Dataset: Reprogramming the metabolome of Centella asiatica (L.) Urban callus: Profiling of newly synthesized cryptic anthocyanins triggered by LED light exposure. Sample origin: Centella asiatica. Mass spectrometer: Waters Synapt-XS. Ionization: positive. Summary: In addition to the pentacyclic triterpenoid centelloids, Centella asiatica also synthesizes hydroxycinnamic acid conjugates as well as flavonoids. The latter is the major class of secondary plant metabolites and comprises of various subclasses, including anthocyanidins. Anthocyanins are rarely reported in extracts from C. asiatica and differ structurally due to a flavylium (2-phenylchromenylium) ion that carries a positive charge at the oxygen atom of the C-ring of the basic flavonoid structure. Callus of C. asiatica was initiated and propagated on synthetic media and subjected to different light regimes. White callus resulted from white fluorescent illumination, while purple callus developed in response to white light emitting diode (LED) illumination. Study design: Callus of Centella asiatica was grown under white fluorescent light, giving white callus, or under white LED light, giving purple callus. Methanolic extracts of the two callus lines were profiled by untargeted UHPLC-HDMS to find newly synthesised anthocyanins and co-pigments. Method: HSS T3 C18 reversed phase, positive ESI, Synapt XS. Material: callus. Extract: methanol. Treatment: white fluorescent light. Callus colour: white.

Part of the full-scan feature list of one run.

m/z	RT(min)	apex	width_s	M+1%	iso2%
280.123	5.59	2.3e2	4	-	-
414.161	5.59	2.0e2	4	-	-
403.212	5.59	2.0e2	4	-	-
224.148	5.60	2.9e2	3	-	-
171.162	5.62	2.2e2	3	-	-
279.181	5.62	2.2e2	7	-	-
476.232	5.63	4.0e2	6	-	-
303.188	5.64	2.0e2	2	-	-
413.109	5.66	2.1e2	3	-	-
194.131	5.66	2.1e2	3	-	-
303.194	5.66	3.5e2	4	-	-
187.141	5.66	2.0e2	4	-	-
280.123	5.67	2.7e2	2	-	-
413.102	5.67	2.4e2	3	-	-
356.186	5.68	4.0e2	7	-	-
203.157	5.68	4.1e2	4	-	-
266.109	5.68	2.0e2	4	-	-
303.190	5.69	2.8e2	3	-	-
402.204	5.70	2.4e2	2	-	-
318.117	5.71	3.6e2	4	22	-
171.165	5.71	2.7e2	13	-	-
223.127	5.71	2.0e2	2	-	-
607.281	5.71	1.9e2	3	-	-
224.149	5.71	2.4e2	3	-	-
347.136	5.71	1.9e2	2	-	-
280.121	5.71	2.8e2	8	-	-
434.263	5.73	6.6e2	4	26	-
358.141	5.73	3.2e2	3	-	-
232.073	5.73	2.8e2	2	-	-
208.070	5.73	2.0e2	2	-	-
561.220	5.73	3.5e2	4	-	-
633.173	5.73	2.0e2	6	-	-
613.248	5.74	2.1e2	2	-	-
158.976	5.77	2.5e2	4	-	-
175.103	5.77	2.2e2	3	-	-
509.239	5.77	2.1e2	5	-	-
627.207	5.77	3.2e2	3	-	-
607.275	5.77	2.8e2	3	-	-
197.109	5.77	2.8e2	2	-	-
224.147	5.78	2.8e2	12	-	-
358.143	5.78	3.5e2	3	-	-
396.163	5.78	2.4e2	3	-	-
266.112	5.78	2.2e2	3	-	-
196.114	5.78	2.2e2	3	-	-
335.093	5.78	2.1e2	3	-	-
340.187	5.79	2.5e2	1	-	-
907.351	5.79	2.3e2	1	-	-
470.153	5.79	1.9e2	2	-	-
613.235	5.79	3.4e2	3	-	-
197.112	5.79	3.4e2	3	-	-
633.171	5.79	2.7e2	3	-	-
358.150	5.79	2.4e2	4	-	-
384.177	5.80	2.5e2	2	-	-
358.130	5.80	2.3e2	2	-	-
617.214	5.80	2.4e2	3	-	-
907.337	5.81	5.7e2	3	-	-
334.091	5.81	3.5e2	9	-	-
642.174	5.81	3.3e2	2	-	-
335.091	5.81	2.5e2	3	-	-
469.145	5.81	2.0e2	2	-	-
208.073	5.81	3.5e2	15	-	-
194.134	5.81	2.5e2	10	-	-
453.176	5.81	2.1e2	1	-	-
618.212	5.81	1.9e2	6	-	-
907.312	5.81	5.2e2	3	-	-
633.162	5.81	2.2e2	2	-	-
208.073	5.82	3.5e2	15	-	-
545.206	5.82	2.1e2	2	-	-
319.118	5.82	4.4e2	4	-	-
389.074	5.82	3.2e2	3	-	-
616.212	5.82	2.3e2	8	-	-
444.127	5.82	2.3e2	2	-	-
316.111	5.82	2.2e2	4	-	-
357.188	5.82	2.1e2	5	-	-
608.717	5.83	3.7e2	3	32	-
616.219	5.83	2.4e2	3	-	-
928.291	5.83	2.6e2	3	-	-
469.153	5.83	2.4e2	2	50	-
203.158	5.83	2.1e2	4	-	-
268.151	5.83	4.3e2	2	-	-
127.049	5.83	2.5e2	5	-	-
574.219	5.83	2.2e2	3	-	-
199.126	5.84	3.5e2	3	-	-
937.291	5.84	3.6e2	4	31	-
375.125	5.84	2.6e2	3	-	-
203.155	5.84	2.3e2	3	-	-
233.079	5.84	2.2e2	2	-	-
613.218	5.84	2.0e2	2	-	-
559.216	5.84	1.9e2	2	-	-
304.177	5.84	3.8e2	6	-	-
251.173	5.84	3.0e2	2	-	-
247.151	5.85	6.0e2	5	-	-
442.181	5.85	3.6e2	5	-	-
361.142	5.85	2.6e2	5	-	-
362.200	5.85	1.9e2	4	-	-
643.173	5.85	2.6e2	5	-	-
583.356	5.85	2.0e2	3	-	-
187.557	5.86	1.9e2	12	-	-
284.154	5.86	1.9e2	3	-	-
278.120	5.86	3.8e2	5	-	-
600.239	5.86	2.1e2	5	-	-
444.128	5.86	2.1e2	1	-	-
936.277	5.87	6.5e2	3	-	-
929.284	5.87	2.2e2	2	-	-
574.230	5.87	2.1e2	2	-	-
326.177	5.87	1.9e2	1	-	-
314.101	5.87	3.8e2	3	-	-
908.337	5.87	3.2e2	6	-	-
171.165	5.87	2.1e2	1	-	-
612.244	5.87	2.6e2	3	-	-
280.116	5.87	2.0e2	6	-	-
442.176	5.88	5.0e2	6	-	-
358.126	5.88	3.0e2	2	-	-
393.116	5.88	2.0e2	5	-	-
608.727	5.88	5.4e2	9	51	-
358.115	5.88	4.2e2	5	-	-
526.196	5.88	3.4e2	1	-	-
470.653	5.88	2.3e2	4	-	-
387.175	5.89	3.1e2	3	-	-
291.113	5.89	2.3e2	7	-	-
469.153	5.89	2.0e2	2	48	-
633.169	5.89	2.0e2	10	56	-
159.043	5.89	3.6e2	7	-	-
315.099	5.89	2.3e2	5	-	-
189.057	5.89	2.5e2	5	-	-
560.232	5.89	2.1e2	3	-	-
444.125	5.90	3.6e2	3	-	-
321.085	5.90	3.2e2	5	-	-
574.219	5.90	3.5e2	4	-	-
159.041	5.90	2.3e2	3	-	-
613.225	5.90	2.2e2	7	-	-
908.366	5.90	2.2e2	6	-	-
506.238	5.90	2.1e2	5	-	-
268.154	5.91	6.7e2	10	24	-
319.115	5.91	4.7e2	3	-	-
357.185	5.91	2.5e2	4	-	-
288.181	5.91	2.0e2	8	-	-
617.212	5.91	3.2e2	9	-	-
928.322	5.91	3.0e2	2	-	-
127.047	5.91	2.6e2	1	-	-
908.320	5.91	2.4e2	2	-	-
471.152	5.91	2.2e2	4	-	-
453.678	5.91	2.0e2	5	-	-
538.184	5.91	2.4e2	4	-	-
627.198	5.91	2.1e2	5	-	-
526.197	5.92	4.2e2	1	-	-
937.303	5.92	2.7e2	2	-	-
189.055	5.92	2.1e2	1	-	-
358.122	5.92	4.0e2	2	-	-
335.086	5.92	3.9e2	9	-	-
321.089	5.92	3.4e2	3	-	-
618.216	5.92	3.0e2	3	-	-
574.226	5.92	2.1e2	4	-	-
461.665	5.92	2.8e2	5	-	-
340.101	5.92	2.6e2	5	-	-
308.200	5.92	2.1e2	3	-	-
375.122	5.92	2.1e2	4	-	-
435.163	5.92	1.9e2	2	-	-
470.151	5.93	4.4e2	5	-	-
937.285	5.93	4.1e2	6	-	-
222.142	5.93	2.3e2	5	-	-
590.257	5.93	2.3e2	3	-	-
214.059	5.93	2.2e2	5	-	-
928.283	5.94	4.1e2	3	-	-
340.191	5.94	3.6e2	11	-	-
127.049	5.94	3.1e2	4	-	-
414.270	5.94	3.0e2	4	35	-
469.152	5.94	2.9e2	4	-	-
214.063	5.94	2.5e2	4	-	-
507.174	5.94	2.3e2	3	-	-
375.130	5.94	2.3e2	5	-	-
273.085	5.94	6.6e2	6	-	-
642.166	5.94	5.1e2	10	-	-
608.734	5.94	4.6e2	3	-	-
284.148	5.94	2.9e2	5	-	-
335.094	5.94	2.7e2	3	-	-
560.220	5.94	2.7e2	4	30	-
463.138	5.94	2.3e2	6	-	-
414.157	5.94	2.0e2	3	-	-
278.123	5.94	3.8e2	2	-	-
444.132	5.94	3.6e2	2	-	-
612.234	5.94	3.0e2	3	-	-
908.366	5.94	2.2e2	6	-	-
426.235	5.94	2.0e2	3	-	-
608.723	5.95	4.5e2	2	-	-
425.104	5.95	2.6e2	2	-	-
489.168	5.95	2.3e2	5	-	-
929.299	5.95	1.9e2	4	-	-
259.105	5.95	3.8e2	11	-	-
340.186	5.95	2.8e2	3	-	-
612.249	5.95	2.2e2	1	-	-
937.309	5.95	2.6e2	1	-	-
545.226	5.96	3.4e2	4	-	-
643.180	5.96	1.9e2	3	-	-
936.262	5.97	4.2e2	2	-	-
187.556	5.97	2.4e2	4	-	-
178.066	5.97	5.9e2	5	-	-
314.102	5.97	3.7e2	2	26	-
389.071	5.97	3.3e2	3	-	-
202.126	5.97	2.9e2	5	-	-
